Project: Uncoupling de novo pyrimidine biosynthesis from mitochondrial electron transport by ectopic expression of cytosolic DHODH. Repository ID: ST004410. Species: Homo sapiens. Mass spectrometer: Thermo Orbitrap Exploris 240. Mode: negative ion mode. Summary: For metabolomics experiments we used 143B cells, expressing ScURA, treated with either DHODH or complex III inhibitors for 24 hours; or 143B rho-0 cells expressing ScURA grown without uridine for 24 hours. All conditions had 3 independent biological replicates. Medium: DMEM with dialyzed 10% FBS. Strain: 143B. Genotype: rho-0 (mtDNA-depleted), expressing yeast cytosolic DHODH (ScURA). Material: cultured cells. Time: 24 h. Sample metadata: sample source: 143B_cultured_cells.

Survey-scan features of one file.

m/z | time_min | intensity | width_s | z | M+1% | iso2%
185.082 | 8.46 | 1.5e5 | 21 | - | - | -
99.009 | 8.47 | 6.1e5 | 12 | - | - | -
798.054 | 8.47 | 3.3e5 | 9 | - | - | -
511.106 | 8.47 | 2.8e5 | 7 | - | - | -
302.533 | 8.49 | 1.3e6 | 10 | 2 | 28 | -
67.342 | 8.49 | 1.1e6 | 9 | - | - | -
210.028 | 8.49 | 5.6e5 | 11 | - | - | -
117.022 | 8.49 | 3.6e5 | 6 | - | - | -
776.072 | 8.49 | 3.4e5 | 7 | - | - | -
71.014 | 8.49 | 2.4e5 | 20 | - | - | -
67.453 | 8.49 | 2.1e5 | 9 | - | - | -
281.161 | 8.49 | 2.0e5 | 20 | - | - | -
119.024 | 8.50 | 4.8e5 | 9 | - | - | -
258.038 | 8.50 | 4.2e5 | 9 | - | - | -
165.041 | 8.50 | 2.5e5 | 50 | - | - | -
340.973 | 8.50 | 2.0e5 | 5 | - | - | -
380.944 | 8.50 | 1.8e5 | 7 | - | - | -
129.019 | 8.52 | 1.5e6 | 12 | - | - | -
398.955 | 8.52 | 9.1e5 | 8 | - | - | -
508.986 | 8.52 | 6.1e5 | 7 | - | - | -
78.959 | 8.52 | 5.8e5 | 15 | - | - | -
112.986 | 8.53 | 1.4e6 | 9 | - | - | -
246.968 | 8.53 | 3.3e5 | 9 | - | - | -
103.004 | 8.53 | 2.8e5 | 20 | - | - | -
232.010 | 8.53 | 1.7e5 | 6 | - | - | -
115.076 | 8.53 | 1.6e5 | 13 | - | - | -
596.020 | 8.55 | 2.7e5 | 6 | - | - | -
285.271 | 8.55 | 2.6e5 | 13 | - | - | -
297.107 | 8.55 | 2.0e5 | 6 | - | - | -
346.055 | 8.55 | 1.8e5 | 9 | - | - | -
76.970 | 8.55 | 1.6e5 | 13 | - | - | -
613.140 | 8.56 | 8.2e5 | 11 | 1 | 35 | -
445.122 | 8.56 | 3.3e5 | 10 | - | - | -
315.012 | 8.58 | 7.9e5 | 5 | - | - | -
273.038 | 8.58 | 1.7e5 | 8 | - | - | -
399.009 | 8.60 | 2.2e5 | 9 | - | - | -
448.004 | 8.63 | 3.3e5 | 11 | - | - | -
233.078 | 8.63 | 1.9e5 | 7 | - | - | -
171.066 | 8.63 | 1.3e5 | 7 | - | - | -
185.155 | 8.64 | 1.5e5 | 13 | - | - | -
